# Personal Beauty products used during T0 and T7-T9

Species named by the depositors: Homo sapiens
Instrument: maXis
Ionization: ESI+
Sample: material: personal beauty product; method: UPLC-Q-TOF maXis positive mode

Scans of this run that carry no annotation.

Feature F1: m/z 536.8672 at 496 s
| m/z | rel. int. |
|---|---|
| 311.2959 | 100 |
| 536.8620 | 92 |
| 145.0769 | 69 |
| 376.7630 | 58 |
| 358.0658 | 56 |
| 502.1010 | 56 |
| 285.6914 | 54 |
| 311.3343 | 54 |
| 392.2382 | 54 |
| 356.0673 | 52 |
| 89.0567 | 51 |
| 368.1765 | 49 |
| 528.8589 | 49 |
| 293.8571 | 47 |
| 309.1900 | 47 |
| 313.2899 | 47 |
| 488.8215 | 44 |
| 471.0659 | 43 |

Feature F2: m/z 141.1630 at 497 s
| m/z | rel. int. |
|---|---|
| 96.0772 | 100 |

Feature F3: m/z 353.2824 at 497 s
| m/z | rel. int. |
|---|---|
| 351.2894 | 100 |
| 353.2828 | 66 |
| 117.0760 | 35 |
| 331.2956 | 32 |
| 313.3359 | 29 |
| 159.0820 | 21 |
| 173.1299 | 21 |
| 201.0816 | 20 |
| 288.8826 | 17 |
| 332.3006 | 17 |
| 158.9566 | 16 |
| 253.2956 | 16 |
| 291.2866 | 15 |
| 101.0565 | 15 |
| 138.0641 | 14 |
| 294.2221 | 14 |
| 120.9647 | 12 |
| 320.3459 | 11 |

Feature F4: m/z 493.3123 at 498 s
| m/z | rel. int. |
|---|---|
| 493.3096 | 100 |
| 155.1424 | 30 |
| 356.2851 | 26 |
| 218.9484 | 19 |
| 467.1294 | 19 |
| 301.8134 | 18 |
| 270.3096 | 17 |
| 349.1988 | 17 |
| 355.3235 | 17 |
| 377.2612 | 17 |
| 181.9555 | 17 |
| 99.1173 | 15 |
| 219.1750 | 15 |
| 286.9699 | 15 |
| 139.0282 | 14 |
| 171.0098 | 13 |
| 491.3612 | 13 |
| 284.8219 | 13 |

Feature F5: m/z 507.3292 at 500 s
| m/z | rel. int. |
|---|---|
| 507.3288 | 100 |
| 364.2121 | 13 |
| 363.2152 | 11 |
| 181.0850 | 11 |
| 341.2328 | 9 |
| 127.1174 | 7 |
| 463.7345 | 6 |
| 141.0907 | 6 |
| 475.2267 | 6 |
| 182.0856 | 6 |
| 182.1194 | 6 |
| 327.2570 | 6 |
| 303.8237 | 5 |
| 342.2384 | 5 |
| 256.1674 | 5 |
| 162.9112 | 5 |
| 113.0924 | 5 |
| 201.1438 | 5 |

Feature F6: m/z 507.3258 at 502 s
| m/z | rel. int. |
|---|---|
| 507.3273 | 100 |
| 153.0510 | 29 |
| 393.1958 | 29 |
| 85.1128 | 27 |
| 207.0109 | 24 |
| 501.0862 | 24 |
| 355.2818 | 23 |
| 383.3012 | 22 |
| 357.3441 | 20 |
| 363.2080 | 20 |
| 378.2658 | 20 |
| 341.2309 | 19 |
| 355.3439 | 19 |
| 493.2183 | 19 |
| 335.1815 | 18 |
| 325.8095 | 17 |
| 480.7940 | 16 |
| 107.9677 | 14 |

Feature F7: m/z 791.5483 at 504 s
| m/z | rel. int. |
|---|---|
| 791.5497 | 100 |
| 311.2989 | 20 |
| 313.2980 | 20 |
| 370.3279 | 15 |
| 310.2856 | 15 |
| 133.0819 | 14 |
| 781.6866 | 14 |
| 310.6779 | 13 |
| 425.3118 | 13 |
| 311.9653 | 12 |
| 423.3104 | 12 |
| 198.2390 | 12 |
| 78.9347 | 12 |
| 381.2299 | 12 |
| 312.2961 | 11 |
| 311.3511 | 11 |
| 562.9174 | 11 |
| 397.7585 | 11 |

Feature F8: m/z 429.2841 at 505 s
| m/z | rel. int. |
|---|---|
| 229.1835 | 100 |
| 155.1414 | 74 |
| 230.1839 | 72 |
| 203.0316 | 64 |
| 231.1846 | 63 |
| 173.0121 | 61 |
| 175.0028 | 59 |
| 289.0890 | 57 |
| 352.2206 | 57 |
| 353.2001 | 55 |
| 427.2990 | 53 |
| 215.0188 | 52 |
| 410.3580 | 52 |
| 427.3477 | 52 |
| 127.1129 | 51 |
| 322.1198 | 51 |
| 327.2467 | 51 |
| 172.9889 | 50 |

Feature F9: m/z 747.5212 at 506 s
| m/z | rel. int. |
|---|---|
| 747.5221 | 100 |
| 423.3026 | 13 |
| 311.2911 | 11 |
| 312.2976 | 11 |
| 313.3105 | 11 |
| 300.1308 | 10 |
| 151.0960 | 10 |
| 229.1850 | 9 |
| 91.9791 | 9 |
| 283.3146 | 8 |
| 557.7787 | 7 |
| 379.1136 | 7 |
| 115.0757 | 6 |
| 125.0259 | 6 |
| 282.8129 | 6 |
| 316.7025 | 6 |
| 469.3813 | 6 |
| 520.6548 | 6 |

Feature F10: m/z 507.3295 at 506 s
| m/z | rel. int. |
|---|---|
| 507.3293 | 100 |
| 127.1111 | 24 |
| 349.2403 | 15 |
| 181.0836 | 14 |
| 166.0934 | 13 |
| 364.2164 | 12 |
| 341.2428 | 11 |
| 332.8377 | 10 |
| 487.7990 | 10 |
| 128.1169 | 10 |
| 363.2043 | 10 |
| 290.8055 | 10 |
| 158.9666 | 10 |
| 167.0504 | 9 |
| 327.2577 | 9 |
| 185.8867 | 9 |
| 316.8016 | 9 |
| 252.0888 | 8 |

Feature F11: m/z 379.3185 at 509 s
| m/z | rel. int. |
|---|---|
| 379.3161 | 100 |
| 377.2115 | 18 |
| 313.1393 | 17 |
| 352.0802 | 17 |
| 377.2540 | 17 |
| 195.1387 | 17 |
| 151.0984 | 17 |
| 170.9944 | 16 |
| 258.8216 | 16 |
| 341.3088 | 15 |
| 355.8054 | 14 |
| 181.0558 | 13 |
| 376.7290 | 13 |
| 377.3100 | 12 |
| 204.0840 | 12 |
| 357.2769 | 12 |
| 319.2158 | 9 |
| 236.0310 | 9 |

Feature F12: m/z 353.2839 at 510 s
| m/z | rel. int. |
|---|---|
| 353.2865 | 100 |
| 330.8924 | 22 |
| 159.1171 | 19 |
| 300.2647 | 18 |
| 287.9136 | 18 |
| 313.1706 | 17 |
| 331.3084 | 17 |
| 85.1000 | 17 |
| 349.3211 | 13 |
| 332.2897 | 9 |
| 351.2149 | 8 |
| 330.1045 | 7 |

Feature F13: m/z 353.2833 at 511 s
| m/z | rel. int. |
|---|---|
| 353.2837 | 100 |
| 113.0754 | 31 |
| 221.1131 | 23 |
| 349.3139 | 23 |
| 351.2538 | 21 |
| 99.0600 | 20 |
| 351.2151 | 20 |
| 331.2941 | 19 |
| 332.3087 | 16 |
| 315.2922 | 13 |
| 330.2347 | 13 |
| 331.1711 | 12 |
| 339.7128 | 10 |
| 173.0647 | 4 |

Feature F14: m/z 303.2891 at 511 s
| m/z | rel. int. |
|---|---|
| 285.2771 | 100 |
| 286.2772 | 42 |
| 303.2881 | 29 |
| 109.0986 | 26 |
| 211.1070 | 20 |
| 301.1646 | 19 |
| 111.1137 | 17 |
| 127.1443 | 16 |
| 162.9035 | 15 |
| 225.1875 | 15 |
| 262.0361 | 15 |
| 262.8219 | 10 |
| 285.1074 | 5 |
| 295.8955 | 3 |

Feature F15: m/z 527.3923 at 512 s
| m/z | rel. int. |
|---|---|
| 527.3904 | 100 |
| 80.9521 | 17 |
| 242.8509 | 13 |
| 124.0409 | 12 |
| 190.8991 | 12 |
| 135.9676 | 12 |
| 487.3599 | 12 |
| 328.2581 | 11 |
| 395.9527 | 10 |
| 457.0885 | 10 |
| 329.2566 | 10 |
| 442.1203 | 10 |
| 312.2990 | 10 |
| 341.2296 | 10 |
| 348.2894 | 9 |
| 326.9304 | 9 |
| 487.2326 | 9 |
| 184.8959 | 9 |

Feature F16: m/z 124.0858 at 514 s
| m/z | rel. int. |
|---|---|
| 124.0866 | 100 |
| 107.8708 | 9 |

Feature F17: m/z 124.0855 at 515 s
| m/z | rel. int. |
|---|---|
| 124.0868 | 100 |
| 123.0892 | 21 |
| 124.0371 | 16 |
| 123.9612 | 7 |

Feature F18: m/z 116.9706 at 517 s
| m/z | rel. int. |
|---|---|
| 115.5239 | 100 |
| 116.1401 | 88 |

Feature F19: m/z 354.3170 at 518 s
| m/z | rel. int. |
|---|---|
| 331.3034 | 100 |
| 354.3217 | 69 |
| 313.2937 | 43 |
| 332.3072 | 32 |
| 137.1408 | 28 |
| 315.2924 | 28 |
| 333.3274 | 25 |
| 349.3290 | 23 |
| 105.0952 | 22 |
| 125.1326 | 22 |
| 98.0575 | 20 |
| 127.0973 | 20 |
| 164.1111 | 20 |
| 147.0859 | 19 |
| 340.1493 | 16 |
| 350.3098 | 16 |
| 115.9710 | 15 |
| 208.9809 | 15 |

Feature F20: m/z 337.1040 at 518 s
| m/z | rel. int. |
|---|---|
| 337.1076 | 100 |
| 146.9437 | 88 |
| 129.0908 | 67 |
| 295.2191 | 67 |
| 217.0789 | 66 |
| 85.1001 | 65 |
| 233.8979 | 65 |
| 177.0761 | 64 |
| 149.0235 | 58 |
| 155.0139 | 58 |
| 266.1870 | 58 |
| 134.0918 | 47 |
| 233.1142 | 42 |
| 267.1975 | 36 |
| 190.8964 | 34 |
| 223.8740 | 31 |
| 244.7413 | 23 |

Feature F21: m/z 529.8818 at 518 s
| m/z | rel. int. |
|---|---|
| 339.1820 | 100 |
| 153.0917 | 96 |
| 493.3823 | 90 |
| 341.2831 | 87 |
| 428.6558 | 85 |
| 488.3655 | 85 |
| 95.0860 | 77 |
| 210.1176 | 75 |
| 195.0998 | 71 |
| 99.1175 | 70 |
| 201.1467 | 70 |
| 431.3888 | 70 |
| 155.0535 | 68 |
| 183.2183 | 68 |
| 359.2637 | 64 |
| 471.7272 | 64 |
| 230.1490 | 61 |
| 327.2504 | 61 |

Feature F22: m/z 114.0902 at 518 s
| m/z | rel. int. |
|---|---|
| 114.0910 | 100 |
| 110.5153 | 29 |
| 93.5011 | 19 |

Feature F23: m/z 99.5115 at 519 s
| m/z | rel. int. |
|---|---|
| 99.5117 | 100 |
| 88.0037 | 91 |
| 83.9923 | 33 |
| 94.3951 | 9 |

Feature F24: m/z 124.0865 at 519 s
| m/z | rel. int. |
|---|---|
| 124.0856 | 100 |
| 123.0902 | 10 |
| 123.9544 | 8 |
| 124.0347 | 7 |

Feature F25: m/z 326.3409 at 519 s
| m/z | rel. int. |
|---|---|
| 261.8936 | 100 |
| 326.3423 | 74 |
| 246.8855 | 50 |
| 232.8591 | 43 |
| 220.8669 | 39 |
| 123.1170 | 37 |
| 243.8846 | 37 |
| 284.9261 | 37 |
| 174.8686 | 36 |
| 263.8865 | 36 |
| 279.8964 | 35 |
| 284.2989 | 35 |
| 252.9162 | 34 |
| 238.8737 | 34 |
| 279.2732 | 34 |
| 275.0237 | 31 |
| 286.3051 | 30 |
| 324.3185 | 30 |

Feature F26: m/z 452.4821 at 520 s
| m/z | rel. int. |
|---|---|
| 452.4849 | 100 |
| 184.8876 | 49 |
| 230.2333 | 27 |
| 406.3601 | 26 |
| 234.8382 | 23 |
| 133.0852 | 22 |
| 325.0206 | 22 |
| 229.2359 | 21 |
| 328.1859 | 20 |
| 343.0738 | 20 |
| 428.8777 | 20 |
| 216.9206 | 15 |
| 168.1750 | 8 |
| 168.1209 | 6 |
| 414.0751 | 6 |
| 247.9988 | 3 |

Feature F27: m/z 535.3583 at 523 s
| m/z | rel. int. |
|---|---|
| 535.3526 | 100 |
| 363.2269 | 34 |
| 282.2664 | 33 |
| 396.2885 | 30 |
| 496.3137 | 29 |
| 82.9443 | 28 |
| 190.8989 | 28 |
| 209.1205 | 28 |
| 213.9413 | 28 |
| 198.9728 | 27 |
| 409.3353 | 27 |
| 343.7810 | 26 |
| 460.2812 | 25 |
| 184.8849 | 25 |
| 185.8891 | 24 |
| 284.8186 | 24 |
| 187.0700 | 23 |
| 378.2697 | 23 |

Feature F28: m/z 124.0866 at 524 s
| m/z | rel. int. |
|---|---|
| 124.0864 | 100 |
| 123.0918 | 13 |
| 123.9696 | 5 |
| 124.0496 | 4 |
| 124.1527 | 4 |
| 122.8788 | 2 |

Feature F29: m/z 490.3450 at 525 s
| m/z | rel. int. |
|---|---|
| 361.1948 | 100 |
| 473.3131 | 61 |
| 305.1298 | 38 |
| 418.2550 | 37 |
| 185.0554 | 30 |
| 474.3268 | 27 |
| 249.0669 | 27 |
| 268.8118 | 27 |
| 147.1197 | 26 |
| 261.7371 | 25 |
| 290.7952 | 24 |
| 300.8510 | 24 |
| 280.8623 | 23 |
| 200.9493 | 21 |
| 381.7930 | 21 |
| 403.2410 | 21 |
| 318.7944 | 20 |
| 420.1536 | 20 |

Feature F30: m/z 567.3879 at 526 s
| m/z | rel. int. |
|---|---|
| 567.3873 | 100 |
| 284.8257 | 39 |
| 175.1081 | 34 |
| 507.7394 | 33 |
| 539.4885 | 30 |
| 201.1551 | 29 |
| 414.2616 | 29 |
| 306.9295 | 28 |
| 499.1084 | 28 |
| 501.3449 | 28 |
| 327.1965 | 26 |
| 536.9933 | 26 |
| 423.2680 | 25 |
| 255.8144 | 24 |
| 284.3226 | 21 |
| 395.2528 | 21 |
| 421.1607 | 21 |
| 346.7995 | 20 |

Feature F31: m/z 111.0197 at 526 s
| m/z | rel. int. |
|---|---|
| 97.0087 | 100 |
| 100.0128 | 78 |
| 106.0151 | 63 |
| 88.0131 | 41 |
| 109.0219 | 36 |
| 99.0146 | 33 |
| 96.9464 | 32 |
| 98.0077 | 29 |
| 78.9983 | 27 |
| 107.0135 | 26 |
| 88.0001 | 25 |
| 88.9969 | 23 |
| 111.0195 | 22 |
| 101.1346 | 8 |

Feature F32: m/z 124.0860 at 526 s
| m/z | rel. int. |
|---|---|
| 124.0874 | 100 |
| 83.0585 | 8 |

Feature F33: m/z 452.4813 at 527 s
| m/z | rel. int. |
|---|---|
| 452.4854 | 100 |
| 407.7325 | 28 |
| 428.2113 | 22 |
| 257.2473 | 20 |
| 187.0431 | 19 |
| 414.3102 | 19 |
| 80.9486 | 19 |
| 405.8360 | 18 |
| 351.2526 | 16 |
| 367.1632 | 16 |
| 414.2697 | 15 |
| 285.8095 | 15 |
| 301.1372 | 15 |
| 428.8451 | 15 |
| 266.1619 | 14 |
| 407.3352 | 14 |
| 228.2229 | 14 |
| 200.2004 | 13 |

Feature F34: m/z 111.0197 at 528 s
| m/z | rel. int. |
|---|---|
| 109.0136 | 100 |
| 91.0074 | 70 |
| 100.0102 | 56 |
| 111.0165 | 54 |
| 99.0146 | 52 |
| 101.0107 | 46 |
| 108.0919 | 43 |
| 97.0072 | 42 |
| 107.0095 | 40 |
| 78.9966 | 34 |
| 88.0020 | 30 |
| 93.9592 | 26 |
| 99.9009 | 12 |

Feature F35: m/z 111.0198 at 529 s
| m/z | rel. int. |
|---|---|
| 99.8532 | 100 |
| 106.0083 | 50 |

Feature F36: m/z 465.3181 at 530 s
| m/z | rel. int. |
|---|---|
| 465.3185 | 100 |
| 299.2144 | 17 |
| 321.2002 | 10 |
| 127.1114 | 10 |
| 188.0776 | 5 |
| 423.2805 | 5 |
| 100.0797 | 4 |
| 158.9642 | 4 |
| 353.8055 | 4 |
| 162.9594 | 4 |
| 347.3104 | 4 |
| 352.7999 | 4 |
| 344.7882 | 3 |
| 400.7694 | 3 |
| 348.6677 | 3 |
| 400.2403 | 3 |
| 463.4859 | 3 |
| 327.2540 | 3 |

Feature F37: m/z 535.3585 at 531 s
| m/z | rel. int. |
|---|---|
| 535.3606 | 100 |
| 181.0839 | 25 |
| 444.8748 | 22 |
| 288.1770 | 20 |
| 526.3993 | 20 |
| 315.0699 | 19 |
| 137.0499 | 19 |
| 533.3818 | 19 |
| 377.2750 | 18 |
| 363.1930 | 17 |
| 465.3202 | 16 |
| 141.0940 | 16 |
| 158.9717 | 16 |
| 363.2195 | 16 |
| 155.1375 | 15 |
| 533.3935 | 15 |
| 302.8956 | 14 |
| 424.2832 | 14 |

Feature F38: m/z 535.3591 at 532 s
| m/z | rel. int. |
|---|---|
| 535.3587 | 100 |
| 355.2832 | 23 |
| 127.1098 | 20 |
| 141.0892 | 14 |
| 137.1336 | 13 |
| 391.2468 | 13 |
| 356.2859 | 12 |
| 533.3564 | 12 |
| 532.4384 | 12 |
| 155.1384 | 11 |
| 341.2277 | 11 |
| 392.2543 | 11 |
| 342.2396 | 10 |
| 181.0863 | 9 |
| 351.9083 | 9 |
| 363.2050 | 9 |
| 451.9808 | 9 |
| 354.8008 | 9 |

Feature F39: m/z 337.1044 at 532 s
| m/z | rel. int. |
|---|---|
| 337.1058 | 100 |
| 152.0773 | 44 |
| 319.2794 | 42 |
| 168.0409 | 38 |
| 311.1299 | 38 |
| 190.8962 | 35 |
| 178.0932 | 34 |
| 322.3809 | 33 |
| 245.0366 | 31 |
| 226.9480 | 29 |
| 312.9279 | 28 |
| 132.9866 | 23 |
| 223.2109 | 23 |
| 308.8897 | 23 |
| 140.0074 | 22 |
| 252.8814 | 17 |
| 220.8529 | 4 |

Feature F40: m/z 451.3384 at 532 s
| m/z | rel. int. |
|---|---|
| 409.7820 | 100 |
| 95.0821 | 91 |
| 187.0402 | 91 |
| 308.1773 | 91 |
| 315.9667 | 91 |
| 384.7416 | 91 |
| 281.2067 | 90 |
| 253.1407 | 78 |
| 449.3431 | 76 |
| 209.9848 | 74 |
| 284.2921 | 74 |
| 306.8839 | 72 |
| 326.3372 | 62 |
| 431.0995 | 62 |
| 287.1653 | 60 |
| 405.3511 | 60 |
| 435.3574 | 59 |
| 447.9031 | 57 |

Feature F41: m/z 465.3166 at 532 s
| m/z | rel. int. |
|---|---|
| 465.3182 | 100 |
| 341.1946 | 60 |
| 133.0852 | 58 |
| 158.9592 | 50 |
| 209.0094 | 50 |
| 233.0168 | 49 |
| 332.8191 | 48 |
| 181.9475 | 46 |
| 99.1154 | 45 |
| 99.0798 | 44 |
| 339.1963 | 43 |
| 321.9741 | 42 |
| 184.8822 | 41 |
| 257.0525 | 40 |
| 262.8250 | 39 |
| 429.3018 | 39 |
| 284.8120 | 38 |
| 341.9148 | 38 |

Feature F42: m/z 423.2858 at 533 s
| m/z | rel. int. |
|---|---|
| 423.2866 | 100 |
| 200.2004 | 12 |
| 384.7407 | 8 |
| 421.3319 | 7 |
| 216.9178 | 7 |
| 168.0359 | 6 |
| 337.0762 | 6 |
| 356.9612 | 6 |
| 369.3491 | 6 |
| 203.1846 | 5 |
| 320.8659 | 5 |
| 140.0686 | 5 |
| 377.3243 | 5 |
| 395.2378 | 5 |
| 254.1224 | 5 |
| 400.8611 | 5 |
| 355.8053 | 4 |
| 380.3299 | 4 |

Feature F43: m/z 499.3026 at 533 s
| m/z | rel. int. |
|---|---|
| 499.3028 | 100 |
| 305.1746 | 22 |
| 333.2085 | 17 |
| 105.0329 | 13 |
| 355.2847 | 10 |
| 127.1090 | 8 |
| 307.1803 | 7 |
| 378.2894 | 7 |
| 95.0841 | 6 |
| 155.1452 | 5 |
| 385.0082 | 5 |
| 127.0143 | 5 |
| 306.1811 | 5 |
| 284.8145 | 5 |
| 483.7020 | 5 |
| 280.7870 | 5 |
| 245.8278 | 5 |
| 497.5639 | 5 |

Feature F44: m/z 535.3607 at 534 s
| m/z | rel. int. |
|---|---|
| 535.3604 | 100 |
| 174.9949 | 78 |
| 195.1247 | 71 |
| 181.0920 | 58 |
| 125.0948 | 57 |
| 352.0130 | 57 |
| 263.9480 | 56 |
| 341.3124 | 56 |
| 327.7504 | 55 |
| 533.4838 | 55 |
| 533.3857 | 53 |
| 282.2847 | 51 |
| 391.2512 | 51 |
| 257.0559 | 50 |
| 182.0844 | 48 |
| 201.1889 | 48 |
| 398.2939 | 48 |
| 231.0607 | 47 |

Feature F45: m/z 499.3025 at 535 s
| m/z | rel. int. |
|---|---|
| 499.3031 | 100 |
| 305.1753 | 19 |
| 105.0351 | 17 |
| 355.2825 | 14 |
| 356.2846 | 10 |
| 155.1417 | 8 |
| 355.1867 | 6 |
| 336.2116 | 6 |
| 377.2558 | 5 |
| 333.2109 | 5 |
| 237.2236 | 5 |
| 378.2776 | 5 |
| 497.3692 | 5 |
| 496.3848 | 4 |
| 210.9193 | 4 |
| 137.1360 | 4 |
| 327.1536 | 4 |
| 335.2172 | 4 |

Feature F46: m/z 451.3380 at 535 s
| m/z | rel. int. |
|---|---|
| 451.3411 | 100 |
| 124.1249 | 11 |
| 183.1692 | 8 |
| 408.3507 | 8 |
| 229.1788 | 8 |
| 413.2665 | 7 |
| 292.2478 | 7 |
| 258.2109 | 7 |
| 413.1331 | 7 |
| 303.2174 | 6 |
| 380.7447 | 6 |
| 449.3474 | 6 |
| 107.9616 | 6 |
| 425.9186 | 5 |
| 174.9581 | 5 |
| 221.8883 | 5 |
| 210.9857 | 5 |
| 409.3878 | 5 |

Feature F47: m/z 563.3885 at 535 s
| m/z | rel. int. |
|---|---|
| 563.3873 | 100 |
| 229.1766 | 95 |
| 369.7541 | 47 |
| 211.0464 | 46 |
| 95.0821 | 43 |
| 393.2631 | 42 |
| 227.9435 | 41 |
| 209.1100 | 39 |
| 561.5266 | 39 |
| 162.9086 | 37 |
| 284.8154 | 35 |
| 355.2878 | 35 |
| 405.3312 | 35 |
| 336.8024 | 35 |
| 560.4078 | 33 |
| 356.2853 | 33 |
| 441.1132 | 33 |
| 419.2979 | 32 |

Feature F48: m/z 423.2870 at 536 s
| m/z | rel. int. |
|---|---|
| 423.2883 | 100 |
| 282.2246 | 26 |
| 311.1441 | 25 |
| 381.3136 | 25 |
| 352.7930 | 25 |
| 400.2465 | 24 |
| 200.1975 | 24 |
| 142.1705 | 23 |
| 228.2288 | 23 |
| 284.8074 | 23 |
| 377.2152 | 23 |
| 392.0616 | 22 |
| 399.0918 | 22 |
| 199.0321 | 21 |
| 203.0259 | 21 |
| 384.1973 | 21 |
| 201.2002 | 21 |
| 226.1821 | 20 |

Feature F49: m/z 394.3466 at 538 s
| m/z | rel. int. |
|---|---|
| 394.3461 | 100 |
| 252.1613 | 13 |
| 199.0207 | 11 |
| 322.2563 | 11 |
| 367.2013 | 11 |
| 184.8851 | 11 |
| 223.1309 | 11 |
| 151.0959 | 11 |
| 180.9515 | 10 |
| 322.9061 | 10 |
| 351.8378 | 10 |
| 378.3242 | 10 |
| 379.3148 | 10 |
| 323.2587 | 9 |
| 355.3667 | 9 |
| 227.1100 | 8 |
| 392.4200 | 7 |
| 177.0073 | 7 |

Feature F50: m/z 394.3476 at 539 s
| m/z | rel. int. |
|---|---|
| 394.3467 | 100 |
| 375.8344 | 19 |
| 277.8864 | 16 |
| 355.7979 | 16 |
| 280.1678 | 15 |
| 184.8878 | 14 |
| 158.9693 | 14 |
| 175.1502 | 13 |
| 353.8170 | 13 |
| 322.2670 | 11 |
| 226.9453 | 9 |
| 282.8529 | 9 |
| 322.2920 | 6 |
| 325.7740 | 4 |
| 322.2349 | 3 |
| 145.8492 | 2 |

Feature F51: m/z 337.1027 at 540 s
| m/z | rel. int. |
|---|---|
| 337.1074 | 100 |
| 97.0972 | 27 |
| 319.2742 | 25 |
| 83.0857 | 24 |
| 109.1008 | 22 |
| 303.3112 | 22 |
| 141.8602 | 21 |
| 267.0286 | 21 |
| 227.1160 | 20 |
| 327.9161 | 19 |
| 200.8564 | 18 |
| 280.2877 | 16 |
| 321.3113 | 12 |
| 247.0607 | 11 |
| 208.9263 | 8 |

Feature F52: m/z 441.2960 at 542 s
| m/z | rel. int. |
|---|---|
| 441.2998 | 100 |
| 297.2343 | 27 |
| 191.9002 | 26 |
| 216.9302 | 26 |
| 185.8839 | 25 |
| 281.2402 | 25 |
| 316.1613 | 24 |
| 82.9407 | 23 |
| 266.8304 | 23 |
| 324.1719 | 23 |
| 358.8153 | 22 |
| 439.2799 | 22 |
| 295.1882 | 22 |
| 325.0065 | 20 |
| 244.8407 | 19 |
| 284.8067 | 18 |
| 314.1743 | 18 |
| 425.3651 | 18 |

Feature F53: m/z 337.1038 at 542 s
| m/z | rel. int. |
|---|---|
| 114.0925 | 100 |
| 203.8795 | 98 |
| 91.0548 | 95 |
| 123.1126 | 92 |
| 319.2796 | 89 |
| 227.8505 | 85 |
| 295.1609 | 85 |
| 268.0951 | 80 |
| 291.8504 | 79 |
| 190.8963 | 62 |
| 320.3320 | 59 |
| 251.9088 | 52 |
| 319.9123 | 49 |
| 298.7408 | 43 |

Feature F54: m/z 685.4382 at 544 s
| m/z | rel. int. |
|---|---|
| 685.4306 | 100 |
| 221.1487 | 26 |
| 310.2857 | 20 |
| 251.1018 | 18 |
| 641.6145 | 18 |
| 279.8152 | 17 |
| 168.9546 | 16 |
| 331.0157 | 16 |
| 528.2440 | 16 |
| 444.2464 | 16 |
| 350.8206 | 15 |
| 441.2054 | 15 |
| 348.8832 | 14 |
| 617.5277 | 14 |
| 479.8230 | 14 |
| 171.0152 | 13 |
| 422.7656 | 13 |
| 631.6627 | 13 |

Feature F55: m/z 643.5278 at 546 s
| m/z | rel. int. |
|---|---|
| 643.5305 | 100 |
| 641.4760 | 56 |
| 287.1654 | 34 |
| 473.2912 | 31 |
| 223.0922 | 27 |
| 502.3065 | 27 |
| 89.0587 | 26 |
| 475.1441 | 26 |
| 352.8165 | 25 |
| 530.6781 | 25 |
| 609.5549 | 23 |
| 169.0398 | 23 |
| 439.7781 | 23 |
| 536.7672 | 23 |
| 243.1854 | 22 |
| 355.2766 | 22 |
| 353.2299 | 22 |
| 107.9740 | 21 |

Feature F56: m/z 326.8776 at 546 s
| m/z | rel. int. |
|---|---|
| 243.8842 | 100 |
| 158.9601 | 86 |
| 90.9765 | 71 |
| 233.8947 | 62 |
| 238.8768 | 62 |
| 261.8900 | 53 |
| 222.8606 | 43 |
| 263.8946 | 43 |
| 235.8935 | 39 |
| 115.9623 | 38 |
| 128.9665 | 38 |
| 279.8996 | 35 |
| 215.8999 | 33 |
| 308.3275 | 33 |
| 225.2502 | 32 |
| 279.9281 | 32 |
| 202.8616 | 31 |
| 217.8850 | 31 |

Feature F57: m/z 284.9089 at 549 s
| m/z | rel. int. |
|---|---|
| 192.8736 | 100 |
| 239.8735 | 79 |
| 279.9040 | 69 |
| 261.8892 | 58 |
| 204.1408 | 52 |
| 218.9222 | 46 |
| 240.8691 | 45 |
| 244.2035 | 42 |
| 283.1137 | 42 |
| 210.8906 | 40 |
| 212.0846 | 40 |
| 220.8679 | 40 |
| 218.0788 | 39 |
| 233.8968 | 39 |
| 283.1472 | 37 |
| 243.8743 | 33 |
| 265.8895 | 33 |
| 224.8656 | 32 |

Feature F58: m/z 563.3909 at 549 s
| m/z | rel. int. |
|---|---|
| 563.3840 | 100 |
| 561.3842 | 32 |
| 202.1743 | 23 |
| 430.2954 | 20 |
| 209.1123 | 19 |
| 561.4280 | 18 |
| 371.2620 | 18 |
| 378.2585 | 17 |
| 560.4166 | 17 |
| 352.8043 | 17 |
| 190.8991 | 16 |
| 204.1578 | 15 |
| 393.2624 | 15 |
| 514.6840 | 15 |
| 127.1107 | 14 |
| 226.9465 | 14 |
| 521.2263 | 14 |
| 380.2136 | 14 |

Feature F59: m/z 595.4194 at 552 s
| m/z | rel. int. |
|---|---|
| 595.4143 | 100 |
| 285.8159 | 32 |
| 158.9641 | 31 |
| 451.2954 | 24 |
| 109.1048 | 23 |
| 428.7252 | 23 |
| 226.9442 | 21 |
| 127.1173 | 21 |
| 177.1156 | 19 |
| 403.3043 | 19 |
| 341.0293 | 19 |
| 184.8891 | 19 |
| 388.3816 | 18 |
| 111.1200 | 18 |
| 164.1440 | 18 |
| 480.7548 | 18 |
| 346.7880 | 17 |
| 530.6998 | 17 |

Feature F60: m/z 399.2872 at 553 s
| m/z | rel. int. |
|---|---|
| 399.2834 | 100 |
| 184.8903 | 51 |
| 284.8152 | 51 |
| 190.8961 | 35 |
| 397.2918 | 32 |
| 232.9014 | 32 |
| 360.6891 | 31 |
| 332.8045 | 31 |
| 111.1137 | 30 |
| 341.3268 | 27 |
| 373.1870 | 26 |
| 383.2792 | 24 |
| 352.8039 | 24 |
| 396.4468 | 24 |
| 280.3073 | 23 |
| 180.0005 | 22 |
| 317.8104 | 22 |
| 353.1923 | 20 |

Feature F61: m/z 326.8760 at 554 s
| m/z | rel. int. |
|---|---|
| 127.1124 | 100 |
| 109.1007 | 31 |
| 260.0807 | 23 |
| 181.0208 | 20 |
| 190.0209 | 20 |
| 162.9745 | 18 |
| 90.9753 | 17 |
| 201.1492 | 17 |
| 186.9830 | 17 |
| 284.0910 | 17 |
| 177.0045 | 16 |
| 201.0027 | 16 |
| 215.0623 | 16 |
| 325.3216 | 15 |
| 201.0421 | 15 |
| 143.0012 | 14 |
| 158.9817 | 14 |
| 192.8679 | 14 |

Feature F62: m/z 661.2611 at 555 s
| m/z | rel. int. |
|---|---|
| 493.3494 | 100 |
| 494.3517 | 49 |
| 383.1434 | 24 |
| 551.3159 | 17 |
| 349.2328 | 15 |
| 495.2639 | 15 |
| 495.3456 | 15 |
| 327.2527 | 14 |
| 496.2744 | 11 |
| 327.3326 | 9 |
| 333.2216 | 9 |
| 191.0251 | 9 |
| 328.2691 | 8 |
| 645.2593 | 8 |
| 363.1851 | 8 |
| 127.1121 | 8 |
| 190.0208 | 8 |
| 494.4064 | 8 |

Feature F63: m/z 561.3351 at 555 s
| m/z | rel. int. |
|---|---|
| 493.3476 | 100 |
| 494.3537 | 21 |
| 327.2469 | 20 |
| 559.4100 | 10 |
| 169.1198 | 9 |
| 209.1164 | 9 |
| 127.1117 | 7 |
| 94.0593 | 7 |
| 558.3835 | 7 |
| 391.2428 | 7 |
| 469.8845 | 7 |
| 495.3541 | 6 |
| 331.6521 | 6 |
| 355.2847 | 6 |
| 369.2798 | 6 |
| 523.1607 | 6 |
| 398.2973 | 6 |
| 90.9757 | 5 |

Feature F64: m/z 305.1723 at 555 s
| m/z | rel. int. |
|---|---|
| 127.1088 | 100 |
| 260.0779 | 94 |
| 173.0083 | 76 |
| 203.0313 | 74 |
| 145.0180 | 70 |
| 217.0551 | 63 |
| 109.0985 | 61 |
| 207.0279 | 61 |
| 283.0912 | 61 |
| 215.0594 | 60 |
| 243.0798 | 60 |
| 134.9978 | 59 |
| 113.0542 | 58 |
| 120.9712 | 57 |
| 130.9987 | 57 |
| 159.9607 | 55 |
| 191.0016 | 55 |
| 238.9042 | 55 |

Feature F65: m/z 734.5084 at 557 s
| m/z | rel. int. |
|---|---|
| 327.2541 | 100 |
| 328.2557 | 81 |
| 493.3482 | 51 |
| 109.1050 | 33 |
| 99.0819 | 31 |
| 155.1848 | 29 |
| 273.1875 | 29 |
| 177.1054 | 28 |
| 127.1122 | 28 |
| 329.2605 | 28 |
| 356.2896 | 28 |
| 122.0584 | 27 |
| 206.8912 | 26 |
| 311.3339 | 26 |
| 389.2448 | 26 |
| 169.2004 | 25 |
| 233.1660 | 25 |
| 563.3898 | 24 |

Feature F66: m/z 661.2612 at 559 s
| m/z | rel. int. |
|---|---|
| 493.3504 | 100 |
| 494.3545 | 56 |
| 327.2535 | 37 |
| 349.2332 | 30 |
| 495.3611 | 25 |
| 310.2757 | 20 |
| 273.9473 | 18 |
| 350.2370 | 17 |
| 518.2540 | 17 |
| 477.0798 | 17 |
| 504.7389 | 15 |
| 495.2704 | 15 |
| 652.5488 | 15 |
| 551.3162 | 14 |
| 377.2739 | 14 |
| 607.3887 | 14 |
| 400.7981 | 14 |
| 127.1087 | 13 |

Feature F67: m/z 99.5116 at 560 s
| m/z | rel. int. |
|---|---|
| 99.5106 | 100 |
| 97.0111 | 78 |

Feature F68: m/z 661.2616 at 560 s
| m/z | rel. int. |
|---|---|
| 493.3476 | 100 |
| 494.3489 | 76 |
| 658.9041 | 50 |
| 349.2300 | 48 |
| 496.0890 | 48 |
| 593.3986 | 48 |
| 221.1401 | 47 |
| 351.2530 | 47 |
| 383.1387 | 46 |
| 327.2469 | 44 |
| 268.8219 | 43 |
| 280.8640 | 43 |
| 375.8386 | 41 |
| 181.9560 | 39 |
| 207.1001 | 39 |
| 448.6954 | 39 |
| 90.9734 | 39 |
| 284.8160 | 39 |

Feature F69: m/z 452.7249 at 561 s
| m/z | rel. int. |
|---|---|
| 218.9166 | 100 |
| 406.3533 | 96 |
| 211.1363 | 91 |
| 228.9204 | 87 |
| 216.9169 | 79 |
| 435.3542 | 79 |
| 273.1679 | 78 |
| 315.1657 | 69 |
| 450.2000 | 69 |
| 279.8687 | 62 |
| 200.8622 | 57 |
| 219.8589 | 57 |
| 405.4561 | 54 |
| 276.0307 | 51 |
| 413.2592 | 49 |
| 409.8271 | 47 |
| 450.3265 | 47 |
| 350.7949 | 41 |

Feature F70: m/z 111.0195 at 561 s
| m/z | rel. int. |
|---|---|
| 97.0082 | 100 |
| 88.0038 | 96 |
| 109.0185 | 73 |
| 106.0143 | 46 |
| 100.0112 | 42 |
| 100.1076 | 15 |
| 107.0115 | 13 |
| 109.0343 | 13 |

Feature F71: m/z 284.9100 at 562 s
| m/z | rel. int. |
|---|---|
| 238.8923 | 100 |
| 228.9021 | 99 |
| 216.9220 | 86 |
| 261.9016 | 85 |
| 115.9645 | 78 |
| 210.8876 | 78 |
| 279.9082 | 75 |
| 192.8736 | 73 |
| 256.8934 | 73 |
| 233.8948 | 70 |
| 230.8604 | 67 |
| 259.9005 | 67 |
| 212.1019 | 66 |
| 207.8586 | 64 |
| 233.8644 | 64 |
| 283.1940 | 62 |
| 259.8524 | 58 |
| 176.9253 | 53 |

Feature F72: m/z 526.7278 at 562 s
| m/z | rel. int. |
|---|---|
| 208.9108 | 100 |
| 190.9030 | 89 |
| 158.9679 | 69 |
| 133.0853 | 67 |
| 493.2188 | 59 |
| 249.8935 | 55 |
| 284.8155 | 55 |
| 182.8874 | 52 |
| 191.8974 | 52 |
| 256.9603 | 50 |
| 283.8199 | 49 |
| 485.4306 | 49 |
| 137.0895 | 48 |
| 110.9965 | 47 |
| 231.0486 | 47 |
| 324.1719 | 47 |
| 383.3405 | 47 |
| 308.8026 | 45 |

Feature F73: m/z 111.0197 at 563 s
| m/z | rel. int. |
|---|---|
| 107.0126 | 100 |
| 97.0094 | 71 |
| 100.0091 | 59 |
| 98.0081 | 58 |
| 109.0225 | 57 |

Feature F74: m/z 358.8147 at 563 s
| m/z | rel. int. |
|---|---|
| 184.8876 | 100 |
| 207.1796 | 76 |
| 185.8918 | 57 |
| 201.8632 | 54 |
| 119.0720 | 53 |
| 190.9017 | 52 |
| 202.1684 | 48 |
| 182.8926 | 47 |
| 107.9636 | 40 |
| 208.9059 | 39 |
| 215.1497 | 39 |
| 284.8152 | 39 |
| 217.7646 | 34 |
| 251.9243 | 33 |
| 357.2201 | 33 |
| 357.2730 | 32 |
| 265.2542 | 22 |
| 357.1307 | 21 |
